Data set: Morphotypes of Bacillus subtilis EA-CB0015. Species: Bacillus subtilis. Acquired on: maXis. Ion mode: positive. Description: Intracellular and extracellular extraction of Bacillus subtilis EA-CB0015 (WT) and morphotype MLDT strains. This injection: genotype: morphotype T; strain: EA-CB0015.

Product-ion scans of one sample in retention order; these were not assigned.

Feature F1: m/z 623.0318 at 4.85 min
{"m_z": [289.9436,331.9533,351.9593,393.9690,413.9763,415.9715,455.9868,457.9830,475.9930,477.9888,540.0058,541.0096,558.0159,623.0334],
 "y": [0.074,0.124,0.094,0.234,0.149,0.138,0.216,0.075,0.257,0.409,1.000,0.120,0.356,0.824]}

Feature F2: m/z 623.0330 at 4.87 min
{"m_z": [289.9433,331.9543,351.9580,393.9701,395.9644,413.9768,415.9726,455.9859,475.9933,477.9896,540.0062,541.0068,558.0173,623.0329],
 "y": [0.070,0.109,0.080,0.225,0.055,0.164,0.121,0.185,0.199,0.342,1.000,0.121,0.332,0.929]}

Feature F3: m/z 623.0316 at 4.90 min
{"m_z": [289.9415,331.9527,351.9589,353.9557,393.9695,413.9752,415.9716,455.9867,475.9920,477.9888,540.0063,541.0090,558.0164,623.0321],
 "y": [0.087,0.117,0.109,0.065,0.252,0.144,0.177,0.196,0.238,0.375,1.000,0.120,0.377,0.949]}

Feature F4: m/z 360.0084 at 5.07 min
{"m_z": [118.0883,146.1202,158.0966,171.0638,187.9677,194.1418,203.1087,210.9387,238.2596,256.2615,257.2413,300.2912,301.2885,344.3152],
 "y": [0.058,0.104,0.057,0.064,0.072,0.105,0.061,0.062,0.103,0.750,0.087,1.000,0.143,0.067]}

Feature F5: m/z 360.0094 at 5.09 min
{"m_z": [102.0968,132.1027,146.1190,147.1253,198.0929,208.9710,212.2390,245.1057,256.2628,265.0584,300.2332,300.2884,301.2926,344.3075],
 "y": [0.080,0.086,0.206,0.077,0.072,0.071,0.185,0.084,0.584,0.074,0.111,1.000,0.071,0.081]}

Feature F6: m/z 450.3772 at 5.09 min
{"m_z": [132.1071,144.0702,179.1006,234.1754,249.2262,256.2606,262.9102,300.2866,301.2924,344.3128,388.3457,389.3477,432.3598,450.3723],
 "y": [0.210,0.099,0.066,0.083,0.073,0.135,0.071,1.000,0.168,0.146,0.262,0.103,0.068,0.637]}

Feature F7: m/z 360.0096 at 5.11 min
{"m_z": [96.0909,97.0679,97.1042,106.0520,109.1050,146.1149,165.1253,212.2379,256.2633,271.9378,294.2371,300.2291,300.2868,344.3138],
 "y": [0.147,0.151,0.111,0.176,0.115,0.103,0.103,0.641,1.000,0.108,0.114,0.106,0.690,0.160]}

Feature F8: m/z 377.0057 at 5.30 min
{"m_z": [106.0530,115.9683,164.0478,209.1222,218.1344,270.2715,274.0017,275.1863,292.1968,293.1833,302.1843,314.2975,315.3063,339.1495],
 "y": [0.365,0.377,0.371,1.000,0.347,0.365,0.371,0.341,0.611,0.749,0.947,0.318,0.647,0.323]}

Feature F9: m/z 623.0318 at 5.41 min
{"m_z": [289.9427,331.9529,351.9592,393.9681,413.9762,415.9711,455.9869,457.9831,475.9932,477.9879,540.0048,541.0092,558.0166,623.0323],
 "y": [0.079,0.117,0.116,0.254,0.143,0.151,0.199,0.065,0.234,0.423,1.000,0.125,0.364,0.907]}

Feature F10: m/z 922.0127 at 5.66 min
{"m_z": [198.1493,213.1085,283.0077,299.2678,301.1448,316.8810,324.1821,524.3015,790.0012,802.9417,922.0147],
 "y": [0.036,0.038,0.036,0.032,0.037,0.034,0.041,0.038,0.062,0.035,1.000]}

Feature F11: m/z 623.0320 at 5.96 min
{"m_z": [289.9418,331.9523,351.9603,393.9688,413.9746,415.9706,455.9859,457.9835,475.9924,477.9887,540.0052,541.0086,558.0177,623.0320],
 "y": [0.061,0.095,0.083,0.239,0.170,0.160,0.181,0.059,0.225,0.396,1.000,0.136,0.348,0.883]}

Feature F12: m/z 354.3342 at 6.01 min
{"m_z": [95.0867,102.0925,106.0932,109.1025,113.0843,124.0921,132.9865,160.0855,213.9601,252.2283,313.1989,318.2074,336.3422,354.3328],
 "y": [0.103,0.058,0.110,0.052,0.059,0.065,0.063,0.058,0.050,0.052,0.051,0.047,0.071,1.000]}

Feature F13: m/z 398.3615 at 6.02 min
{"m_z": [95.0896,102.0965,115.9632,131.9784,133.9751,151.9836,167.0262,201.0020,269.9350,336.2528,336.3212,337.3313,380.3414,398.3597],
 "y": [0.055,0.238,0.063,0.055,0.170,0.095,0.064,0.057,0.057,0.064,1.000,0.263,0.066,0.767]}

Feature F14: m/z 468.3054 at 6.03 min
{"m_z": [98.9894,123.1198,124.1186,132.0516,155.0136,190.9651,239.2365,244.0786,257.2436,258.2566,278.8477,313.2726,314.2748,409.1937],
 "y": [0.454,0.086,0.069,0.061,0.505,0.065,0.172,0.060,0.094,0.063,0.073,1.000,0.201,0.074]}

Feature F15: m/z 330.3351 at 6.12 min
{"m_z": [99.1153,102.0933,106.0592,106.0911,107.0927,113.1394,268.2949,268.9293,286.3128,312.3246,313.3262,330.3340],
 "y": [0.006,0.035,0.009,0.065,0.011,0.007,0.016,0.006,0.016,0.143,0.042,1.000]}

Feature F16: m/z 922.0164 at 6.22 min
{"m_z": [129.0207,238.2215,298.9062,299.1470,305.2394,621.0529,644.0125,644.0610,644.9941,677.9684,775.0380,789.9720,802.4875,922.0194],
 "y": [0.039,0.027,0.033,0.028,0.032,0.027,0.152,0.038,0.037,0.035,0.027,0.025,0.029,1.000]}

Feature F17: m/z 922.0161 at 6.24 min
{"m_z": [167.0671,261.0626,301.9070,308.9278,337.1677,364.2619,397.1570,559.2157,579.5608,641.4449,644.0010,677.9669,789.9922,922.0159],
 "y": [0.038,0.043,0.040,0.038,0.044,0.048,0.043,0.039,0.042,0.038,0.101,0.047,0.063,1.000]}

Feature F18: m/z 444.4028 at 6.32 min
{"m_z": [132.1039,146.1213,194.1384,294.3125,320.3246,338.3432,382.3663,383.3676,444.4011],
 "y": [0.172,0.109,0.063,0.061,0.062,0.048,1.000,0.373,0.828]}

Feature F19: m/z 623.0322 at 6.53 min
{"m_z": [289.9455,331.9526,351.9597,393.9701,413.9760,415.9709,455.9861,457.9823,475.9922,477.9887,540.0054,541.0082,558.0179,623.0319],
 "y": [0.067,0.113,0.098,0.282,0.166,0.170,0.211,0.072,0.256,0.422,1.000,0.130,0.388,0.799]}

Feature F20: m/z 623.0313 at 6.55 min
{"m_z": [289.9444,331.9536,351.9580,393.9687,413.9753,415.9721,455.9864,457.9824,475.9924,477.9880,540.0052,541.0080,558.0170,623.0321],
 "y": [0.084,0.153,0.110,0.283,0.163,0.147,0.218,0.074,0.267,0.361,1.000,0.139,0.353,0.852]}

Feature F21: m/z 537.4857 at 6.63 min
{"m_z": [176.9913,195.0034,197.0218,256.2618,268.2757,269.0397,341.3039,342.3121,382.3021,443.2547,461.2694,517.2889,535.3003,537.4900],
 "y": [0.283,1.000,0.047,0.052,0.042,0.167,0.513,0.179,0.043,0.131,0.099,0.041,0.270,0.117]}

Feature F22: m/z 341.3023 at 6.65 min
{"m_z": [95.0896,105.0351,110.1084,121.1014,151.1524,174.1912,185.1590,187.1699,212.2369,220.0986,230.2484,231.2522,285.2752,341.3049],
 "y": [0.164,0.090,0.089,0.104,0.076,0.182,0.095,0.081,0.261,0.082,0.141,0.078,0.083,1.000]}

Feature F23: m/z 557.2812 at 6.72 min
{"m_z": [198.9747,201.9885,216.9820,241.0717,269.1358,300.2841,465.2330,466.2375,467.2395],
 "y": [1.000,0.043,0.123,0.044,0.045,0.064,0.877,0.185,0.047]}

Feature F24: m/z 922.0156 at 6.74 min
{"m_z": [164.9274,195.0049,219.0921,312.3268,350.2130,352.8408,358.1432,465.2327,499.3609,637.9031,638.8077,677.9731,789.9930,922.0135],
 "y": [0.051,0.039,0.039,0.041,0.039,0.051,0.040,0.044,0.041,0.041,0.051,0.058,0.062,1.000]}

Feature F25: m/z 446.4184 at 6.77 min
{"m_z": [113.0776,120.0680,132.1085,156.8808,180.0395,235.1310,245.0764,324.0850,331.1890,340.3511,384.2983,384.3746,385.3841,446.4231],
 "y": [0.077,0.096,0.080,0.052,0.054,0.055,0.057,0.063,0.058,0.102,0.057,0.602,0.346,1.000]}

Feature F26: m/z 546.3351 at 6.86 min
{"m_z": [263.0444,319.1091,320.1079,375.1700,376.1754,377.1705,431.2302,432.2433,509.2875],
 "y": [0.147,0.404,0.078,1.000,0.288,0.064,0.214,0.088,0.061]}

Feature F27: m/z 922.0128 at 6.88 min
{"m_z": [123.0459,391.8573,401.2261,493.1223,507.2847,593.9826,633.0020,706.9907,922.0165],
 "y": [0.050,0.039,0.093,0.049,0.045,0.042,0.045,0.049,1.000]}

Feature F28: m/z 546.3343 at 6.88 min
{"m_z": [109.1085,263.0464,279.1116,284.2450,316.0501,319.1071,320.1118,375.1188,375.1701,376.1607,377.1711,431.2313,432.2347,487.3055],
 "y": [0.045,0.160,0.043,0.052,0.044,0.369,0.129,0.046,1.000,0.110,0.078,0.289,0.080,0.074]}

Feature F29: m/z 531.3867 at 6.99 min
{"m_z": [219.1729,220.1793,256.2632,274.2717,531.3848],
 "y": [0.606,0.055,0.897,0.047,1.000]}

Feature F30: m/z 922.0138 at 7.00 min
{"m_z": [133.1022,155.1210,171.1033,189.1155,190.1147,367.1624,437.2000,441.2429,485.3003,507.2750,509.1826,740.4573,790.0167,922.0100],
 "y": [0.291,0.050,0.105,0.104,0.052,0.052,0.074,0.050,0.081,0.274,0.047,0.047,0.060,1.000]}

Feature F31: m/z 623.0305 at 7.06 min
{"m_z": [289.9415,331.9504,351.9576,393.9694,413.9749,415.9704,455.9845,457.9847,475.9921,477.9882,540.0045,541.0069,558.0150,623.0336],
 "y": [0.082,0.127,0.098,0.205,0.150,0.120,0.215,0.079,0.255,0.399,1.000,0.130,0.364,0.919]}

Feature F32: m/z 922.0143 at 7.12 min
{"m_z": [147.0768,332.8633,377.1654,439.2198,526.9630,546.5003,645.9844,739.4479,753.4747,790.0048,922.0191],
 "y": [0.045,0.045,0.042,0.065,0.049,0.041,0.052,0.044,0.081,0.100,1.000]}

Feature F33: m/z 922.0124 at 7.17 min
{"m_z": [163.0773,198.9743,209.0805,271.0102,342.1628,435.2284,437.2183,507.2690,527.2303,789.9811,849.4337,873.4171,918.2039,922.0137],
 "y": [0.044,0.043,0.045,0.039,0.039,0.039,0.040,0.128,0.038,0.039,0.040,0.040,0.042,1.000]}

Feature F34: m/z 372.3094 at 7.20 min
{"m_z": [95.0894,106.0529,107.0587,109.1013,138.1207,187.2265,275.8164,280.2998,283.1183,284.9992,308.2924,312.3338,354.2937,370.4037],
 "y": [0.113,1.000,0.090,0.076,0.055,0.056,0.056,0.073,0.049,0.056,0.137,0.061,0.047,0.224]}

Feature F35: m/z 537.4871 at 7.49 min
{"m_z": [95.0906,96.0945,97.1048,98.9867,109.1055,123.1211,126.8828,137.1359,151.1475,155.0150,239.2369,256.2617,369.3326,537.4816],
 "y": [0.292,0.078,0.143,0.072,0.294,0.201,0.089,0.071,0.093,0.270,0.097,0.151,1.000,0.349]}

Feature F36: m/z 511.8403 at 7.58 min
{"m_z": [102.0599,185.1679,199.1807,201.1248,209.1908,227.1756,229.1199,245.1856,256.2644,328.1863,338.2305,342.2021,356.2417,441.2677],
 "y": [0.214,0.237,0.889,0.734,0.302,1.000,0.345,0.182,0.194,0.385,0.448,0.316,0.243,0.304]}

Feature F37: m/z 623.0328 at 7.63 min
{"m_z": [289.9399,291.9398,331.9498,351.9618,393.9712,413.9772,415.9711,455.9861,475.9932,477.9892,540.0043,541.0092,558.0162,623.0318],
 "y": [0.086,0.055,0.116,0.107,0.223,0.101,0.137,0.204,0.258,0.433,1.000,0.120,0.282,0.806]}

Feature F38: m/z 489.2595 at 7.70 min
{"m_z": [95.0912,99.0800,109.1055,120.9729,123.0412,171.0989,194.9950,210.1852,221.1259,268.9330,285.1114,341.1660,403.2557,489.2601],
 "y": [0.090,0.086,0.070,0.058,0.059,0.061,0.071,0.194,0.063,0.060,0.069,0.085,0.058,1.000]}

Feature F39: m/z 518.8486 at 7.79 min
{"m_z": [185.1628,199.1816,201.1220,205.1939,215.1014,223.2056,227.1738,229.1176,324.2489,328.1816,342.1985,352.2442,370.2531,441.2675],
 "y": [0.197,1.000,0.488,0.244,0.214,0.228,0.949,0.409,0.197,0.314,0.193,0.524,0.281,0.305]}

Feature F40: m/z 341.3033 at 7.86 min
{"m_z": [95.0880,97.1034,101.0608,103.0760,109.1044,113.1366,123.1160,140.1038,179.1811,187.1733,201.1880,285.2755,303.2860,341.3017],
 "y": [0.249,0.067,0.049,0.095,0.058,0.083,0.176,0.036,0.069,0.036,0.069,0.207,0.068,1.000]}

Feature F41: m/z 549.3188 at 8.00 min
{"m_z": [109.1058,132.9936,147.0734,151.0740,154.0511,323.2861,381.2877,401.2351,463.2262,485.2406,492.2279,493.9978,547.2848,549.3188],
 "y": [0.099,0.053,0.062,0.061,0.056,0.066,0.063,0.201,0.056,0.057,0.061,0.062,0.066,1.000]}

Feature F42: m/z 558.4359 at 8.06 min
{"m_z": [256.2623,257.2658,558.4357],
 "y": [1.000,0.157,0.315]}

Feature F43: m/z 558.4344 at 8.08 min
{"m_z": [256.2627,257.2653,558.4365],
 "y": [1.000,0.185,0.234]}

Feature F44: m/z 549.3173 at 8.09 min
{"m_z": [95.0911,239.2439,253.1125,277.1483,285.1378,287.1586,313.0977,318.1830,364.1431,401.2284,402.2327,549.3168],
 "y": [0.042,0.027,0.023,0.025,0.025,0.026,0.027,0.026,0.025,0.121,0.027,1.000]}

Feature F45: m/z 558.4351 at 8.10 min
{"m_z": [256.2626,257.2653,558.4313],
 "y": [1.000,0.199,0.289]}

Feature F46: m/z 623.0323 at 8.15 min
{"m_z": [289.9430,331.9554,351.9603,393.9708,413.9737,415.9721,455.9872,457.9857,475.9929,477.9870,540.0070,541.0109,558.0167,623.0333],
 "y": [0.078,0.108,0.112,0.262,0.142,0.167,0.227,0.087,0.278,0.441,1.000,0.125,0.305,0.841]}

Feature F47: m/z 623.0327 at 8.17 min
{"m_z": [269.9339,289.9418,331.9525,351.9560,393.9675,413.9756,415.9712,455.9850,475.9909,477.9876,540.0038,541.0046,558.0155,623.0320],
 "y": [0.061,0.062,0.172,0.095,0.248,0.144,0.137,0.209,0.275,0.399,1.000,0.121,0.324,0.901]}

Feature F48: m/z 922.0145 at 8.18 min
{"m_z": [166.0186,192.1102,198.9764,239.1189,270.8892,299.2667,327.2811,346.8925,753.4623,781.5032,789.9807,801.3510,804.3734,922.0142],
 "y": [0.053,0.054,0.118,0.065,0.051,0.092,0.052,0.056,0.088,0.053,0.054,0.075,0.084,1.000]}

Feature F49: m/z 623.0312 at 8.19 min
{"m_z": [289.9420,331.9525,351.9562,393.9685,413.9760,415.9714,455.9880,457.9841,475.9914,477.9890,540.0056,541.0116,558.0170,623.0333],
 "y": [0.076,0.110,0.078,0.237,0.163,0.140,0.213,0.073,0.217,0.401,1.000,0.106,0.359,0.812]}

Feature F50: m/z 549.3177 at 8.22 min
{"m_z": [108.0928,109.1063,111.1164,209.0719,285.1535,315.1527,345.1689,387.2150,401.2277,402.2353,530.4250,547.3593,547.3926,549.3177],
 "y": [0.022,0.024,0.016,0.016,0.017,0.038,0.020,0.016,0.081,0.022,0.021,0.017,0.020,1.000]}

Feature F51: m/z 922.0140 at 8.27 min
{"m_z": [168.0734,184.8880,195.0037,198.9742,217.0888,237.1097,237.1441,433.9595,537.4764,538.4908,753.4596,754.4589,790.0209,922.0182],
 "y": [0.044,0.037,0.062,0.065,0.043,0.046,0.040,0.043,0.041,0.036,0.145,0.038,0.038,1.000]}

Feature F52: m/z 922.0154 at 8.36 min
{"m_z": [125.0993,195.0033,197.0812,198.9751,230.1379,248.8730,481.0826,523.4743,537.4828,722.4695,753.4916,754.4482,805.3914,922.0126],
 "y": [0.061,0.096,0.064,0.090,0.126,0.054,0.070,0.113,0.102,0.057,0.068,0.089,0.065,1.000]}

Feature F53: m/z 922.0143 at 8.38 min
{"m_z": [194.1175,194.9828,198.9755,250.1237,315.0773,322.8209,523.4730,524.4644,537.4410,537.4893,549.2390,677.9719,753.4815,922.0170],
 "y": [0.065,0.054,0.044,0.046,0.050,0.049,0.079,0.059,0.046,0.116,0.046,0.045,0.130,1.000]}

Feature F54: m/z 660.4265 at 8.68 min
{"m_z": [105.0782,133.1032,134.1072,147.0811,148.0842,149.0970,155.1071,165.0924,171.1064,187.1134,319.1880,523.4713,658.4265],
 "y": [0.069,1.000,0.164,0.367,0.082,0.172,0.072,0.049,0.080,0.052,0.094,0.046,0.046]}

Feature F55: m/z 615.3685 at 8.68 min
{"m_z": [133.1034,134.1057,147.0797,149.0975,153.0932,155.1112,165.0913,171.1010,295.1315],
 "y": [1.000,0.125,0.194,0.079,0.051,0.070,0.051,0.071,0.041]}

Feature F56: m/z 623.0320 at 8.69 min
{"m_z": [289.9394,331.9533,333.9479,351.9588,393.9688,413.9768,415.9731,455.9868,475.9938,477.9870,540.0051,541.0097,558.0164,623.0323],
 "y": [0.086,0.169,0.059,0.112,0.237,0.156,0.133,0.205,0.243,0.489,1.000,0.137,0.375,0.992]}

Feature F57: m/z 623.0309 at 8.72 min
{"m_z": [289.9442,331.9512,351.9597,393.9688,413.9759,415.9701,455.9865,457.9810,475.9909,477.9897,540.0053,541.0062,558.0151,623.0308],
 "y": [0.075,0.127,0.084,0.220,0.149,0.169,0.215,0.073,0.210,0.370,1.000,0.136,0.346,0.876]}

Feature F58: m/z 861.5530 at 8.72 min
{"m_z": [149.0622,163.1130,415.1728,416.1793,471.2351,472.2379,527.3005,528.3004,563.2278,581.2368,619.2827,620.3038,675.3448,731.4145],
 "y": [0.110,0.124,1.000,0.373,0.875,0.284,0.760,0.267,0.193,0.151,0.135,0.096,0.079,0.101]}

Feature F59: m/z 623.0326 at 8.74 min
{"m_z": [289.9419,331.9535,351.9589,393.9696,413.9748,415.9709,455.9847,457.9833,475.9923,477.9885,540.0051,541.0065,558.0162,623.0334],
 "y": [0.097,0.107,0.092,0.270,0.144,0.174,0.228,0.074,0.236,0.420,1.000,0.124,0.342,0.890]}

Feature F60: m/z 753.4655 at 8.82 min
{"m_z": [109.0996,123.0698,151.1507,198.9728,216.9834,383.3093,475.2368,497.2113,523.4720,537.4874,538.4915,579.5345,580.5335,753.4706],
 "y": [0.081,0.048,0.051,1.000,0.234,0.051,0.063,0.069,0.055,0.276,0.133,0.078,0.050,0.444]}
